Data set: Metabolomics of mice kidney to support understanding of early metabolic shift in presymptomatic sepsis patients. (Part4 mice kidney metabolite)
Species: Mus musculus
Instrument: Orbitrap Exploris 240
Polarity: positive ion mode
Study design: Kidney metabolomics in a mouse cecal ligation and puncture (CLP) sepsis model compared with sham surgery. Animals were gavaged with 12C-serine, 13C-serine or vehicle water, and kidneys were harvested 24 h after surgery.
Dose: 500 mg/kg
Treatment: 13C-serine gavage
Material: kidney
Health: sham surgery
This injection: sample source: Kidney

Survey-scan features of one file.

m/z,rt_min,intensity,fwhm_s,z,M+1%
326.169,6.20,2.3e5,3,-,-
391.237,6.20,2.2e5,3,-,-
304.187,6.20,1.7e5,7,-,-
569.312,6.22,1.1e6,3,2,68
515.580,6.22,6.2e5,3,3,73
265.122,6.22,5.6e5,3,-,-
359.240,6.22,5.0e5,3,-,-
316.176,6.22,4.9e5,3,1,21
772.866,6.22,4.9e5,3,2,91
371.229,6.22,4.7e5,3,-,-
472.240,6.22,4.4e5,3,-,-
621.766,6.22,3.9e5,3,2,66
135.102,6.22,3.6e5,3,-,-
541.773,6.22,3.1e5,3,-,-
109.101,6.22,1.7e5,3,-,-
115.075,6.22,1.6e5,8,-,-
534.625,6.22,1.5e5,3,-,-
583.641,6.22,1.5e5,3,3,127
612.352,6.22,1.4e5,3,-,-
408.740,6.22,1.3e5,2,-,-
593.345,6.22,1.3e5,3,3,110
509.793,6.23,1.2e6,3,2,59
233.150,6.23,1.2e6,3,-,-
549.986,6.23,6.6e5,3,3,95
411.222,6.23,4.9e5,3,-,-
843.142,6.23,3.4e5,2,1,47
632.858,6.23,3.4e5,2,-,-
559.321,6.23,2.6e5,3,-,-
520.784,6.23,2.5e5,2,-,-
357.729,6.23,2.5e5,3,-,-
374.238,6.23,2.3e5,4,-,-
633.109,6.23,2.0e5,3,-,-
73.065,6.23,2.0e5,3,-,-
357.212,6.23,1.7e5,6,-,-
618.856,6.23,1.6e5,3,2,79
147.076,6.24,1.1e6,3,-,-
360.202,6.24,8.9e5,3,1,23
288.155,6.24,7.0e5,3,-,-
415.261,6.24,5.8e5,3,2,45
310.137,6.24,5.1e5,3,-,-
389.239,6.24,4.6e5,3,-,-
451.267,6.24,3.5e5,2,-,-
607.865,6.24,3.4e5,2,-,-
360.153,6.24,1.5e5,3,-,-
263.141,6.25,1.3e6,5,-,-
314.208,6.25,5.7e5,3,-,-
658.177,6.25,4.4e5,3,-,-
657.976,6.25,3.2e5,2,-,-
387.297,6.25,2.8e5,3,-,-
324.156,6.25,2.8e5,5,-,-
410.200,6.25,2.6e5,3,-,-
822.469,6.25,2.1e5,3,-,-
822.218,6.25,1.9e5,2,-,-
657.776,6.25,1.8e5,3,-,-
348.213,6.25,1.7e5,2,-,-
654.375,6.25,1.4e5,3,2,55
277.118,6.26,9.4e5,3,-,-
295.129,6.26,8.6e5,3,-,-
296.158,6.26,6.9e5,3,-,-
274.176,6.26,5.6e5,3,-,-
185.128,6.26,3.5e5,3,-,-
422.222,6.26,2.9e5,3,-,-
372.187,6.26,2.8e5,3,-,-
454.571,6.26,2.3e5,3,-,-
614.797,6.26,2.2e5,3,-,-
346.690,6.26,2.2e5,3,-,-
681.352,6.26,2.2e5,3,-,-
777.063,6.26,2.1e5,3,3,95
366.166,6.26,1.9e5,3,-,-
187.144,6.26,1.7e5,3,-,-
787.432,6.26,1.7e5,4,-,-
255.111,6.26,1.7e5,6,-,-
534.287,6.26,1.3e5,5,-,-
363.243,6.27,5.2e5,3,2,43
209.138,6.27,4.4e5,3,-,-
281.113,6.28,7.1e5,3,-,-
362.218,6.28,6.5e5,3,-,-
520.252,6.28,3.9e5,3,3,101
264.143,6.28,1.7e5,3,-,-
780.375,6.28,1.5e5,3,-,-
359.229,6.28,1.3e5,7,-,-
275.160,6.29,6.0e5,3,-,-
348.138,6.29,3.2e5,3,-,-
690.389,6.29,3.1e5,3,-,-
553.276,6.29,2.8e5,3,3,90
683.366,6.29,2.7e5,3,-,-
560.666,6.29,1.4e5,3,-,-
500.585,6.31,8.5e5,3,3,94
293.150,6.31,8.2e5,3,1,17
358.207,6.31,6.0e5,3,-,-
690.589,6.31,5.4e5,3,-,-
690.789,6.31,4.7e5,3,-,-
606.323,6.31,4.5e5,3,2,63
690.990,6.31,4.1e5,3,-,-
750.374,6.31,3.8e5,3,2,84
863.234,6.31,3.6e5,3,-,-
862.984,6.31,3.5e5,3,2,65
528.291,6.31,2.9e5,3,3,76
659.373,6.31,2.9e5,3,-,-
330.212,6.31,2.5e5,3,-,-
